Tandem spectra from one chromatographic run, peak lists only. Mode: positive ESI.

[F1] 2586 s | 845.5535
183.9793 13
265.3183 16
283.0447 9
449.3252 13
481.1584 9
502.5953 11
503.6983 54
505.4133 71
507.3548 15
520.7371 9
521.6063 29
559.4135 9
563.7018 12
585.5782 100
660.6714 22
673.5984 11
725.6129 21
726.7661 12
747.6364 10
758.6489 16
759.3605 15
769.7799 12
785.6532 33
786.5986 15
807.6271 10
813.3999 10
827.7689 31
828.8789 19

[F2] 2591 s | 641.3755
284.3126 7
301.0722 8
367.1913 3
378.2757 12
417.6602 10
438.3341 22
488.8523 4
495.7678 9
517.4775 100
526.5246 6
528.2520 7
553.2121 7
559.6835 5
561.7261 4
581.6006 5
619.8642 4
620.6429 7
623.4169 19
624.3422 6
632.5892 18
633.4504 15

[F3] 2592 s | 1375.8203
664.6555 37
675.6815 70
701.5151 77
724.5442 68
771.8354 19
929.8572 14
936.5288 46
984.5300 48
1007.5278 28
1010.7892 11
1057.7678 19
1096.3093 53
1131.1538 56
1173.0367 42
1213.2731 34
1230.3516 45
1255.7908 26
1272.7216 39
1313.1011 58
1316.8662 41
1319.9757 22
1328.9534 28
1331.0714 45
1346.0195 49
1357.9734 100

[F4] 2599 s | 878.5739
184.0030 77
521.0891 16
532.4358 14
539.5179 17
554.7697 13
592.5108 22
660.4484 30
671.6293 27
678.4636 14
679.3665 13
691.7792 19
693.7633 15
737.6604 12
757.6150 14
780.8159 16
791.5868 34
793.5780 20
804.3811 23
818.6368 27
819.7786 100
820.5555 56
822.5914 23
825.9755 24
835.4622 30
848.5089 12
860.6016 59
861.3973 19
864.0964 17

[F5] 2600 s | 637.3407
184.0731 44
185.0770 10
186.0777 7
255.0775 4
281.1292 9
282.1338 8
311.1411 19
312.1436 18
337.1929 8
338.1960 12
367.2032 21
368.2064 33
375.1124 16
376.1147 12
385.2146 5
386.2164 8
393.0867 5
394.0906 5
431.1745 69
432.1778 100
514.4575 3
525.1794 5
526.1818 18
581.2443 6
582.2438 48

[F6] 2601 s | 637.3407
312.1895 4
369.3672 5
375.0872 5
376.1864 5
377.1609 9
431.2560 5
432.3079 17
433.2242 8
514.5637 14
526.4097 5
581.3063 18
582.3244 100

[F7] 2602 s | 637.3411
184.0729 26
185.0768 5
255.0770 2
281.1295 5
311.1403 10
337.0227 2
337.1919 5
353.1855 2
367.2027 15
375.1123 8
385.2133 3
393.0850 3
417.1569 1
431.1741 47
525.1788 8
581.2408 21
637.3410 100

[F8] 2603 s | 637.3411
281.1636 4
311.0913 4
367.3251 4
375.1505 28
417.1973 4
431.1714 38
525.2809 3
581.2597 100

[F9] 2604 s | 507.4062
195.0060 10
209.1193 10
236.2021 10
265.2736 17
306.2181 19
307.3231 8
313.7806 13
323.2898 10
326.2032 11
379.2802 7
391.3523 12
394.4002 18
401.4434 9
414.0738 21
421.1017 9
429.3933 14
432.4713 49
433.2999 33
449.4099 29
451.0913 12
464.2094 37
464.9788 14
488.3350 25
489.2735 100
490.3556 20
493.1449 8
498.3542 30
499.0097 25

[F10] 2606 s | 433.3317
98.9842 100
208.9527 11
210.9497 14

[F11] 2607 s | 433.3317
279.2592 4
319.0240 4
320.9060 100
321.8682 9
322.9833 45
345.1012 4
347.1333 3
361.3745 3
377.2312 5
415.5050 5

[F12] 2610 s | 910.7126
134.8896 5
200.7986 5
219.2351 5
281.7687 6
283.0184 100
284.0215 27
285.0223 19
312.1089 6
441.2397 5
457.0763 5
563.7245 6
587.9136 5
629.5372 12
648.1490 5
651.4845 10
668.3295 5
764.2731 7

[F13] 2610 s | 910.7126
283.0393 30
284.0215 12
285.0351 4
343.2846 5
399.4918 4
627.2492 4
628.7664 3
629.6819 18
630.8995 6
649.6313 13
650.7319 27
651.6129 100
652.5737 5
669.4947 17
726.9279 3
749.2964 6
767.6912 4
867.9479 4
893.5685 9
903.3905 4

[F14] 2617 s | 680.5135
184.0731 100
185.0767 27
186.0774 13

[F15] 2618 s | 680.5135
184.1053 61
185.0701 100
287.2602 16
381.4181 11
424.4049 45
427.0643 31
436.3148 12
463.2849 22
465.2750 38
507.6047 35
509.6128 18
515.7114 23
518.5764 8
541.8760 46
550.3213 7
583.9202 17
593.1774 23
595.3718 24
609.2385 18
622.5485 25
624.2571 34
645.7417 22
649.2618 20
660.6558 19
661.7143 41
662.6556 29
663.6213 71
666.4075 34

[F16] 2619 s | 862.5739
243.2129 8
325.2127 8
457.0403 6
460.3330 5
479.1125 10
505.3555 15
506.3169 30
507.3983 11
520.5197 18
523.2353 20
553.4424 9
558.3715 23
575.7864 6
580.3123 7
583.5580 6
606.4137 31
632.0282 6
698.7787 6
721.4679 9
761.6545 18
771.5137 11
775.8468 11
777.5016 15
788.6907 13
800.3567 6
803.6062 8
835.5828 11
844.6062 100

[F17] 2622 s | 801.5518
183.9867 18
256.2111 16
307.2162 11
428.4120 12
452.6826 12
462.3876 44
463.2675 11
477.3849 11
491.8412 16
495.7128 18
503.4715 15
513.4576 10
550.1283 19
582.7256 15
647.5780 12
686.5505 18
714.4670 12
718.7390 25
726.4714 27
739.8730 29
741.6393 44
742.6028 63
743.4817 11
758.5470 16
779.4863 23
783.6106 100
784.4333 17
792.1411 39

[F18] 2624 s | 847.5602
120.9659 22
124.0369 6
184.0730 15
222.0131 100
223.0166 11
264.2681 4
339.2877 6
389.3040 3
509.2596 5
626.5131 4
648.5018 13
749.5456 5

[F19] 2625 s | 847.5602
221.9538 100
264.2747 8
411.1953 10
459.3370 17
490.4416 12
505.5962 11
509.3155 59
564.3613 12
587.5886 37
604.6008 8
606.4569 9
626.6488 10
629.5797 15
647.7793 9
648.6092 90
662.4346 12
679.8870 12
687.6094 11
741.6361 10
745.6385 17
746.5303 58
749.7163 39
750.4521 8
760.6992 12
787.4321 9
788.5751 18
815.5692 8
829.7513 25

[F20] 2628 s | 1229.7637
446.4175 16
509.7067 7
533.6257 6
701.4712 14
703.4774 11
735.5601 9
739.9667 7
809.6228 17
838.2039 17
916.6498 9
949.2432 14
965.9785 11
973.3965 8
995.7736 7
1003.0344 6
1006.9421 8
1008.7128 14
1024.6968 14
1025.6675 9
1047.8270 13
1066.8262 12
1068.0386 6
1099.8315 10
1167.9944 9
1174.0807 24
1211.8630 100
1212.8680 15
1220.9281 19

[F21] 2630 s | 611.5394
133.1020 20
135.0592 45
136.9843 11
151.0934 20
159.1987 10
169.0973 11
179.1937 14
193.0711 9
197.2250 9
199.1347 10
203.1294 11
213.1798 8
233.1317 11
263.2164 15
269.3079 82
271.2672 16
281.2814 51
297.3018 11
305.2787 8
307.3513 100
325.2577 16
345.2754 10
371.2582 28
379.3174 23
409.0634 9
537.3739 11
555.4489 10
556.2213 15

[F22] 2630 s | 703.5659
147.0116 6
184.0598 100
185.0970 23
436.9618 10
467.4575 9
510.3622 5
515.2521 14
562.8652 25
571.1840 9
576.4412 13
577.5724 11
605.7175 23
630.6885 27
633.3666 4
647.5120 15
658.8322 5
671.4762 13
676.1543 24
685.6518 24
686.4180 15

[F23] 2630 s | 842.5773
119.8879 5
124.9991 4
131.9835 5
131.9907 5
184.0727 100
262.2525 27
264.2682 12
391.8165 5
393.6562 5
396.7982 4
481.1153 5
498.3998 6
505.9887 4
517.7274 5
518.4925 5
557.2277 5
575.6749 5
819.6490 4

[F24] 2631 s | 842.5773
184.0612 12
363.2775 9
464.2465 11
500.5994 39
508.7140 11
518.5878 41
532.4172 12
560.3532 24
582.6504 29
631.7860 16
635.7645 12
659.7426 11
661.8781 12
662.7114 16
664.7188 11
680.7021 14
719.4969 11
741.5911 12
744.3810 12
754.6434 14
755.7045 24
768.5992 75
783.7489 61
784.6371 16
786.7811 9
798.7145 11
824.4845 100
825.4955 32

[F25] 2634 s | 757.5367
95.0859 5
109.1014 4
121.1009 4
135.1173 5
149.0452 9
155.0103 32
175.0082 4
184.0729 100
185.0767 15
186.0774 6
221.0843 9
225.0424 5
241.9570 3
247.2420 6
265.2515 12
281.0536 5
283.2982 3
299.0627 8
339.2888 52
359.0284 8
389.3126 3
415.0312 5
639.3356 3
722.7819 3

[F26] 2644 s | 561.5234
123.1432 10
127.1307 9
132.9841 5
141.1589 20
147.0515 9
151.1379 7
155.0773 19
169.2014 11
205.0609 8
225.2155 36
263.2475 17
281.2793 100
289.2308 14
319.3288 18
321.2962 38
361.3461 6
369.3025 6
420.1027 7
429.1888 5
459.4349 5
470.1883 5
487.3936 9
490.3997 6
499.7095 10
501.3150 10
542.8242 6
543.6667 47
544.4817 17

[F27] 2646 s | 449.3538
99.0864 8
141.0759 50
142.0968 42
143.0563 10
149.0405 6
289.0909 37
290.1622 97
291.1487 100
308.2806 9
309.2311 12
393.1048 5
431.4014 9

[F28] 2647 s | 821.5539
107.8762 5
150.0757 5
184.0729 100
185.0766 10
195.0030 7
251.0195 5
275.1747 5
330.9065 6
396.4280 7
429.9896 5
464.2262 14
465.2257 8
482.2164 7
552.3995 6
577.8497 5
664.8184 5
723.5305 9

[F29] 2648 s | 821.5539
341.2950 18
351.1168 17
461.2669 18
463.2672 29
464.3783 59
465.3436 64
481.3175 72
483.3254 40
493.2716 19
561.5809 29
616.6555 33
627.6198 19
633.8425 34
723.6654 100
740.4646 26
743.6290 30
747.2919 39
756.0066 25
758.5907 17
762.6541 23
765.5297 22
771.2014 25
786.6949 18
789.1362 18
790.1240 18
803.6714 23
804.8258 21
817.0796 19

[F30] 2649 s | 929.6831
287.0793 15
305.1750 15
366.4424 12
378.3710 10
401.4399 13
412.2659 15
469.4252 83
479.1705 12
483.4885 100
489.3715 14
503.6535 10
547.3467 11
616.3412 15
665.6786 15
669.8036 28
687.4291 29
701.3718 17
738.8816 20
765.8622 11
829.5432 24
844.7080 34
865.4431 16
870.6659 31
881.2078 14
885.7534 28
901.4264 16
911.6030 81
926.6376 10

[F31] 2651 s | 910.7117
184.0731 10
283.0184 100
284.0216 16
628.5353 11
650.5184 7

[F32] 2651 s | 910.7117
282.9942 40
284.0305 6
628.6058 16
649.7335 13
650.5887 100
766.6257 5
892.6726 4

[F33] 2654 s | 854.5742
400.3995 7
408.4540 9
427.3625 16
463.3640 8
485.4442 16
508.5042 16
538.9643 24
575.2968 11
593.4514 41
594.7535 23
627.1290 5
634.5855 27
660.1791 4
668.7186 19
672.5166 8
674.7996 12
701.4402 20
702.6580 15
726.0757 10
756.2430 11
767.6495 100
796.0063 63
800.5298 15
811.5117 12
826.5968 45
833.3002 32
836.5858 58
837.7224 33

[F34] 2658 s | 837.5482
184.0374 32
205.0741 22
223.0105 15
260.9261 30
433.4746 18
455.1319 27
481.3796 26
499.3497 24
570.3548 18
609.4652 24
629.3837 29
641.8550 23
649.7443 15
665.4924 34
668.3961 18
676.6721 20
699.4943 14
700.6471 31
739.4889 17
746.7542 23
763.0662 28
778.5830 80
794.4598 26
803.1559 22
806.4841 27
819.5265 100
820.2955 11
821.4363 12

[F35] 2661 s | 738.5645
155.0360 15
184.0395 20
201.2557 6
205.1212 11
211.1162 38
247.1722 18
265.2735 83
275.3407 5
285.2659 13
303.3104 70
321.2904 29
323.2986 25
331.0233 5
401.3606 53
419.3512 19
457.3649 52
475.4681 45
529.4535 10
585.7076 13
603.5363 100
640.5231 25
663.2214 8
679.7953 6
681.5416 7
703.5757 7
719.9271 11
720.5626 6
723.3041 7

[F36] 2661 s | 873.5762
99.8947 5
99.8994 5
102.0883 6
111.1371 6
135.8624 6
174.0052 6
184.0729 100
185.0760 13
222.0132 15
264.2682 24
282.2818 7
283.0189 10
361.0079 6
390.3546 5
586.6662 6
587.3180 6
613.5473 14
614.6492 6
650.8985 6
806.2383 6
825.5634 5

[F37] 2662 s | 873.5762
184.0341 10
264.3260 7
265.3029 6
284.0586 6
293.0189 5
506.5246 5
545.1791 5
548.7621 11
549.6207 5
569.5818 5
589.5665 8
611.4335 23
612.6163 42
613.7052 100
664.4290 13
668.5197 5
674.6515 5
688.1384 23
688.7462 37
711.6383 5
775.8259 12
791.2754 5
813.8668 8
815.0334 8
837.6062 5
841.5479 7
855.7365 40
856.6226 7

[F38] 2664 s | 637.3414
311.1591 4
337.2279 4
353.2124 5
367.2269 11
375.1359 41
385.2363 3
417.2073 4
431.1965 100
581.2959 16

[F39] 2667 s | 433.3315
98.9904 3
127.0704 6
141.1599 19
203.2484 3
209.0048 5
210.9121 18
215.0813 3
275.1933 21
283.9741 6
289.1852 39
307.1950 4
312.3601 3
318.9591 11
320.0570 11
320.9137 100
321.9869 18
322.9156 99
324.0433 8
328.1092 5
344.9625 7
355.8543 4
377.2564 7
397.2216 5
415.3811 21
416.4306 12

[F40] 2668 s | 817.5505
184.1022 5
219.1186 23
409.3618 18
436.2258 12
437.2675 11
535.7119 16
543.3097 15
557.3611 12
597.4961 16
598.4852 27
632.6291 16
634.4789 55
683.3711 7
685.6368 9
688.5869 28
708.6921 5
728.7559 13
735.7091 6
743.5558 23
745.2269 30
757.3668 26
758.3953 89
773.4376 22
786.1100 34
789.6273 31
799.5781 100
800.2024 16
801.1545 23

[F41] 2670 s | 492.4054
188.0645 25
236.0519 11
323.2397 26
353.9419 13
406.2431 42
447.3004 20
460.7936 19
462.2730 11
474.3590 19
477.9680 28
492.4111 100

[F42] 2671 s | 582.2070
220.1651 4
234.2132 5
237.1432 18
309.1818 4
350.9758 5
371.1074 10
380.1017 5
385.1257 4
428.1917 14
441.2227 3
442.1941 20
445.2630 5
451.2864 3
521.4503 4
522.3968 7
525.3000 35
526.2969 51
533.1096 100
538.3186 5
563.6563 28
564.6062 11

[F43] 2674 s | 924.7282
329.0486 4
339.2815 4
345.2622 4
358.1682 5
371.2550 20
384.2832 4
387.0902 5
488.2920 4
507.2314 9
569.1722 6
577.6194 12
585.3218 4
595.3198 4
664.3502 100
665.0865 4
665.7513 5
669.2424 8
682.5861 16
683.5574 4
706.4691 14
739.8258 4
762.4817 7
763.5272 5
865.7344 6
879.6964 5
892.9153 12
906.6147 35
924.7305 41

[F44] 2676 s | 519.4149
136.9484 14
193.0589 13
246.2903 10
264.0855 6
265.1264 11
281.3152 10
284.2882 13
319.3059 9
330.7491 4
340.2409 15
349.9783 12
372.3983 10
392.4109 5
411.2504 8
415.0927 4
443.4036 9
461.3374 15
501.4579 100
502.4021 33
510.7232 40

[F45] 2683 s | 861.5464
282.9683 100
283.9813 36
284.9871 27
341.3958 4
505.2360 4
523.4242 4
577.6865 8
578.5452 14
579.5547 36
597.4161 3
599.6256 6
600.4972 5
601.5312 42
604.2378 5
617.6152 3
619.5713 9
699.5215 6
787.5239 4
802.6880 4
843.4282 9

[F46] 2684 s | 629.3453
143.1500 38
173.1719 24
181.0796 44
188.1235 28
204.2474 31
229.1205 42
238.2647 25
248.1755 28
261.2357 28
267.2603 25
297.3442 39
298.2625 23
315.2790 28
316.3024 35
339.3643 64
340.3633 100
346.2378 32
371.2918 33
372.2989 90
377.3044 47
406.3107 27
415.4193 24
540.9615 26
554.3729 26
555.4977 29
567.6371 35
570.6818 32
611.5742 93

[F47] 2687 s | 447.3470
99.1312 8
141.1114 46
148.9954 10
289.0895 100
307.1841 18

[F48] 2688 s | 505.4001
168.9982 21
214.0998 8
238.0898 22
283.2132 18
291.2614 12
294.3280 9
350.9284 15
357.2430 13
378.2179 22
385.3253 22
411.2225 24
417.3577 17
418.4064 17
427.4704 5
429.2754 19
443.3703 23
445.4515 11
446.2559 24
447.4618 6
448.5138 26
455.4676 17
459.3056 31
460.4543 48
486.6506 10
487.4355 50
488.2484 55
497.5627 100

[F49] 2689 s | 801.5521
184.0623 100
185.1324 18
198.2488 10
219.1470 63
393.3657 14
463.3457 9
489.3108 27
504.3184 36
531.2069 10
608.3368 9
616.5219 9
618.6901 24
629.6942 8
633.5585 11
644.3146 13
650.9874 10
653.4742 8
703.5673 39
728.1676 26
738.7548 17
741.6279 28
742.6755 51
743.4630 11
745.2252 15
758.4224 14
783.6117 49
784.6055 20
793.2345 22

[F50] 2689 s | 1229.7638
415.4778 10
611.0197 23
702.8698 51
724.4896 17
784.5162 32
786.7283 34
881.9740 34
923.3601 11
931.6901 74
938.7996 100
991.0272 32
998.7344 11
1085.5040 17
1140.2065 42
1155.9520 8
1172.1243 63
1187.1780 21
1211.5681 64
1212.4924 41

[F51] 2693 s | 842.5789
184.1183 11
262.2081 12
264.2419 19
266.1611 10
399.2255 7
475.4318 24
526.0328 6
529.5477 9
534.5319 27
580.1685 11
614.5540 23
657.7772 8
659.5274 96
699.2627 29
704.5135 8
719.4545 25
782.5669 21
783.6326 9
784.4254 17
797.7759 18
798.5383 21
799.2947 20
810.3403 15
822.5880 4
824.8391 100

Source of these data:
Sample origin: Homo sapiens
Mass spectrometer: LTQ Orbitrap Velos
Study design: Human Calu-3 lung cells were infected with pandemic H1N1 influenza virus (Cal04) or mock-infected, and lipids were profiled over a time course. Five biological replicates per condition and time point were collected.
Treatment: pandemic H1N1 influenza virus (Cal04)
Extract: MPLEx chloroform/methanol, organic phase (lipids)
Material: cultured lung cells, lipid extract
Strain: Calu-3
Method: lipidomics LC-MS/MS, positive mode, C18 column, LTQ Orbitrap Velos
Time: 24 h
Data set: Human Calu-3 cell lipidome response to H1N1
